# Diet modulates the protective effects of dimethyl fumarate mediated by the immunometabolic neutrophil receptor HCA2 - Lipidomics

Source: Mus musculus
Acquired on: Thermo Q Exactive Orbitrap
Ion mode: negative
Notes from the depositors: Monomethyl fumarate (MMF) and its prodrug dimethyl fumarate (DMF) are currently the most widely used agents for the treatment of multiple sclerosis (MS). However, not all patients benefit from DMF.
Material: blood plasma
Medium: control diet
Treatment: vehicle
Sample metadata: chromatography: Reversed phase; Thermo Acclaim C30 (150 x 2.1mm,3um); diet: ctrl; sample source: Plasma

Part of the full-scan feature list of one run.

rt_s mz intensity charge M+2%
903 682.600 1.2e5 - -
903 1188.587 1.2e5 1 -
903 1038.587 1.1e5 - -
903 996.616 1.1e5 - -
906 1171.598 6.3e5 1 18
906 876.682 5.1e5 1 -
906 1618.321 4.9e5 1 51
906 822.565 3.9e5 1 -
906 1239.584 3.9e5 1 21
906 1686.310 3.8e5 1 58
906 1567.252 3.5e5 1 46
906 1754.296 2.9e5 1 74
906 1822.283 2.7e5 1 -
906 1636.239 2.3e5 - -
906 913.670 2.3e5 1 -
906 886.656 2.1e5 1 -
906 957.605 2.1e5 - -
906 889.620 2.0e5 - -
906 864.614 1.9e5 - -
906 875.689 1.8e5 - -
906 1049.641 1.8e5 1 -
906 1890.266 1.8e5 1 -
906 662.610 1.7e5 - -
906 680.620 1.6e5 - -
906 1703.220 1.6e5 1 -
906 1045.578 1.5e5 - -
906 1958.258 1.5e5 1 -
906 981.654 1.4e5 - -
906 1117.628 1.3e5 1 -
906 1093.580 1.3e5 1 -
906 1120.600 1.3e5 - -
906 890.552 1.2e5 - -
906 1661.254 1.2e5 - -
906 1185.616 1.2e5 - -
906 1443.549 1.0e5 - -
906 1026.597 9.9e4 1 -
906 1161.568 9.6e4 - -
906 1253.603 8.8e4 - -
906 2026.240 7.8e4 1 -
906 1297.543 7.3e4 - -
906 959.607 7.2e4 - -
906 1215.617 7.1e4 - -
909 984.555 5.5e5 1 23
909 1052.543 3.5e5 1 26
909 883.693 3.3e5 1 17
909 1307.572 2.3e5 1 28
909 977.590 2.1e5 1 -
909 1120.530 2.0e5 1 -
909 802.563 1.8e5 - -
909 1188.519 1.8e5 - -
909 944.670 1.2e5 - -
909 838.551 1.0e5 - -
909 1113.564 9.7e4 - -
909 1181.551 9.0e4 - -
909 1321.590 9.0e4 - -
909 1229.555 7.9e4 - -
909 1116.596 7.5e4 - -
909 1389.576 6.5e4 - -
913 990.650 6.8e5 1 -
913 707.596 6.0e5 1 -
913 807.611 5.0e5 - -
913 1102.852 5.0e5 1 27
913 680.577 5.0e5 1 35
913 868.690 4.1e5 1 -
913 936.674 3.9e5 1 15
913 734.632 3.2e5 - -
913 912.633 2.9e5 1 25
913 1642.339 2.4e5 - -
913 938.783 2.4e5 - -
913 936.614 1.9e5 - -
913 908.595 1.9e5 - -
913 1710.327 1.8e5 - -
913 976.584 1.6e5 - -
913 1375.561 1.6e5 1 -
913 874.595 1.5e5 1 -
913 1778.311 1.5e5 - -
913 784.623 1.5e5 1 -
913 980.621 1.4e5 - -
913 804.580 1.4e5 - -
913 816.591 1.3e5 - -
913 972.572 1.3e5 - -
913 896.681 1.2e5 1 -
913 1913.277 7.7e4 - -
913 966.689 6.0e4 - -
915 772.588 2.6e5 1 -
915 1239.832 1.9e5 1 -
915 1058.637 1.8e5 1 -
915 691.569 1.2e5 - -
915 855.595 9.8e4 - -
915 654.605 8.4e4 - -
915 1048.607 8.3e4 - -
915 1511.536 6.5e4 - -
915 1193.827 6.5e4 - -
915 956.604 5.1e4 - -
918 888.614 1.2e5 - -
918 746.573 1.0e5 - -
921 776.563 1.4e5 1 -
921 994.731 1.1e5 1 -
923 794.609 1.5e5 1 -
923 1232.505 1.3e5 1 -
923 832.608 1.0e5 - -
923 1498.929 1.0e5 - -
923 1564.909 4.8e4 - -
923 909.559 2.7e4 - -
924 892.569 6.2e5 1 12
924 960.557 4.8e5 1 18
924 964.634 4.6e5 1 -
924 664.591 3.4e5 1 10
924 1028.545 3.2e5 1 16
924 1096.532 2.8e5 1 -
924 1076.837 2.6e5 1 -
924 618.585 2.5e5 1 30
924 804.595 2.4e5 1 -
924 842.675 2.3e5 1 -
924 1164.519 2.0e5 1 -
924 1032.622 1.5e5 1 -
924 978.646 1.2e5 1 -
924 765.607 1.2e5 - -
924 1300.493 1.2e5 1 -
924 734.499 1.1e5 1 -
924 910.599 1.0e5 1 -
924 942.639 1.0e5 1 -
924 946.557 9.4e4 - -
924 905.684 9.3e4 - -
924 1100.610 8.6e4 - -
924 944.560 8.3e4 - -
924 654.562 7.8e4 - -
924 814.555 7.6e4 1 -
924 1368.478 7.2e4 1 -
924 841.572 6.4e4 - -
924 950.526 4.6e4 - -
924 1110.547 4.3e4 - -
924 928.838 4.2e4 - -
924 1182.611 3.1e4 - -
927 750.547 2.0e5 1 -
927 968.715 1.3e5 1 -
927 882.580 9.6e4 - -
927 950.568 7.8e4 - -
927 1046.632 4.2e4 - -
927 1114.621 4.1e4 - -
927 1236.583 3.8e4 - -
927 686.426 3.0e4 - -
927 1138.582 2.9e4 - -
927 1274.555 2.7e4 - -
929 814.680 5.5e5 1 13
929 910.658 4.8e5 1 -
929 866.630 4.5e5 1 -
929 890.631 1.3e5 - -
929 934.618 8.0e4 1 -
929 852.654 6.1e4 - -
929 880.691 5.6e4 1 -
929 851.661 5.4e4 - -
929 1146.615 4.8e4 - -
929 1002.607 4.6e4 - -
929 1275.557 3.9e4 - -
929 742.542 3.1e4 - -
929 1055.623 3.1e4 - -
929 698.875 3.0e4 - -
929 1105.669 2.9e4 - -
932 1401.578 1.6e5 1 49
932 1469.566 1.1e5 1 -
932 1483.584 5.1e4 1 -
932 1139.584 4.6e4 - -
932 857.765 4.5e4 - -
932 1282.588 4.3e4 - -
932 1670.353 3.0e4 - -
934 927.678 5.2e5 1 20
934 995.665 2.9e5 1 18
934 1130.632 2.8e5 1 29
934 1063.652 2.3e5 1 15
934 1199.627 1.4e5 1 -
934 814.600 1.1e5 1 -
934 1335.600 8.8e4 - -
934 1537.551 7.5e4 1 -
934 1161.740 6.4e4 1 -
934 1605.542 5.6e4 1 58
934 1071.597 5.3e4 1 -
934 1323.560 4.6e4 - -
934 1459.537 4.1e4 - -
934 1551.570 4.1e4 1 -
934 1010.641 3.9e4 - -
934 1037.681 3.7e4 - -
934 537.902 3.5e4 - -
934 1191.598 3.3e4 - -
934 1393.555 2.9e4 - -
934 1461.539 2.9e4 - -
936 799.668 2.4e5 1 19
936 1267.613 1.1e5 - -
936 944.678 8.7e4 1 -
936 804.577 8.3e4 - -
936 1187.586 7.7e4 - -
936 908.679 5.0e4 1 -
936 895.666 5.0e4 - -
936 1257.576 4.5e4 - -
936 1077.667 3.7e4 - -
936 1187.755 3.5e4 - -
936 874.661 3.5e4 - -
936 1350.579 3.4e4 - -
936 1673.529 3.0e4 - -
936 768.901 2.9e4 - -
